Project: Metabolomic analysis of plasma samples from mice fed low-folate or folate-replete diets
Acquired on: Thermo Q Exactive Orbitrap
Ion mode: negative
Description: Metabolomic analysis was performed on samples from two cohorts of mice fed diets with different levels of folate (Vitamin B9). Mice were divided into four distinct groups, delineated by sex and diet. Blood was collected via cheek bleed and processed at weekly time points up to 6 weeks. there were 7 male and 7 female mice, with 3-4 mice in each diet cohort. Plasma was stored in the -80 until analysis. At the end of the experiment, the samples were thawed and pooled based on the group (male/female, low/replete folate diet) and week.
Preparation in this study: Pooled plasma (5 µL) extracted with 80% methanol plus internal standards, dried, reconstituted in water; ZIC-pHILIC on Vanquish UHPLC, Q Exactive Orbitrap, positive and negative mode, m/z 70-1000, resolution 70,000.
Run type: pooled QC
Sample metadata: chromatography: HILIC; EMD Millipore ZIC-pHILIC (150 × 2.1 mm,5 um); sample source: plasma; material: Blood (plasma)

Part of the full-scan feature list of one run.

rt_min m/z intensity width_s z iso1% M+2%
12.68 78.959 9.7e4 7 - - -
12.69 216.982 1.7e5 13 1 11 -
12.71 76.970 4.4e5 7 - - -
12.71 125.900 2.3e5 54 - - -
12.71 357.084 8.3e4 9 - - -
12.73 165.092 6.8e4 325 - - -
12.79 174.947 1.3e5 51 - - -
12.79 78.959 9.4e4 7 - - -
12.85 154.999 6.6e4 11 - - -
12.85 174.013 4.1e4 11 - - -
12.87 272.884 8.9e4 14 - - -
12.89 170.997 2.1e5 45 - - -
12.89 887.567 5.0e4 33 - - -
12.89 335.903 4.5e4 48 - - -
12.91 159.114 1.1e5 15 - - -
12.91 220.937 5.8e4 62 - - -
12.91 176.942 5.5e4 50 - - -
12.91 136.950 5.3e4 54 - - -
12.91 211.098 4.1e4 63 - - -
12.93 396.866 4.4e4 49 - - -
12.93 264.952 4.0e4 69 - - -
12.95 286.913 5.8e4 39 - - -
12.95 149.010 5.0e4 31 - - -
12.97 139.007 2.1e5 44 - - -
12.97 210.932 5.1e4 42 - - -
12.97 265.148 4.2e4 44 - - -
12.99 234.914 5.3e4 42 - - -
12.99 140.072 4.3e4 57 - - -
13.01 224.916 4.8e4 51 - - -
13.01 411.091 3.7e4 43 - - -
13.03 194.906 3.9e5 30 - - -
13.03 116.929 1.6e5 38 - - -
13.03 154.966 8.9e4 13 - - -
13.03 195.906 6.6e4 24 - - -
13.05 208.935 1.3e5 38 - - -
13.05 252.925 3.8e4 37 - - -
13.07 96.970 3.4e5 25 - - -
13.07 173.958 2.7e5 45 - - -
13.07 234.922 6.6e4 43 - - -
13.07 294.889 4.1e4 39 - - -
13.09 162.961 1.2e5 54 - - -
13.09 233.925 9.5e4 44 - - -
13.09 370.870 5.7e4 37 - - -
13.09 118.952 3.9e4 57 - - -
13.13 258.921 2.0e5 67 - - -
13.13 406.903 9.7e4 48 - - -
13.13 154.063 7.4e4 53 - - -
13.13 293.892 5.9e4 35 - - -
13.15 292.892 2.7e5 43 - - -
13.15 310.903 1.6e5 42 - - -
13.15 336.899 1.5e5 52 - - -
13.15 155.947 1.3e5 47 - - -
13.15 156.944 9.9e4 50 - - -
13.15 134.961 8.3e4 43 - - -
13.15 306.077 6.7e4 66 - - -
13.15 311.902 3.6e4 35 - - -
13.17 180.959 1.3e5 49 - - -
13.17 78.959 9.4e4 20 - - -
13.17 258.992 8.1e4 16 - - -
13.17 158.944 4.2e4 55 - - -
13.17 132.985 3.7e4 50 - - -
13.19 298.914 9.0e4 59 - - -
13.19 276.932 8.8e4 274 - - -
13.19 188.940 8.0e4 54 - - -
13.19 204.914 6.4e4 55 - - -
13.19 320.896 4.8e4 44 - - -
13.19 259.921 3.7e4 62 - - -
13.21 246.930 7.0e4 36 - - -
13.23 206.950 4.4e4 53 - - -
13.25 78.959 7.1e4 5 - - -
13.25 152.972 4.8e4 48 - - -
13.25 337.899 3.7e4 54 - - -
13.27 91.022 4.6e5 14 - - -
13.27 140.966 9.6e4 54 - - -
13.27 228.932 8.8e4 40 - - -
13.27 280.904 6.5e4 59 - - -
13.27 314.887 4.1e4 51 - - -
13.29 134.973 6.9e4 45 - - -
13.29 156.955 4.0e4 47 - - -
13.31 78.959 7.9e4 38 - - -
13.31 358.881 5.6e4 43 1 31 -
13.33 194.940 9.8e4 55 - - -
13.41 386.034 2.2e5 12 1 11 -
13.41 237.872 5.2e4 26 - - -
13.41 238.871 4.6e4 30 - - -
13.43 389.038 7.8e4 12 - - -
13.43 234.873 4.1e4 28 - - -
13.45 89.025 3.9e5 26 - - -
13.45 237.125 3.2e5 313 - - -
13.45 240.871 6.6e4 31 - - -
13.45 381.204 4.0e4 152 - - -
13.45 408.016 3.6e4 11 - - -
13.47 96.970 2.6e5 23 - - -
13.47 319.064 2.6e5 12 - - -
13.47 287.040 4.4e4 28 - - -
13.49 309.054 7.2e4 13 1 15 -
13.51 243.082 1.0e5 29 1 15 15
13.51 291.056 8.5e4 29 - - -
13.51 321.201 5.0e4 29 - - -
13.53 265.057 1.7e5 23 - - -
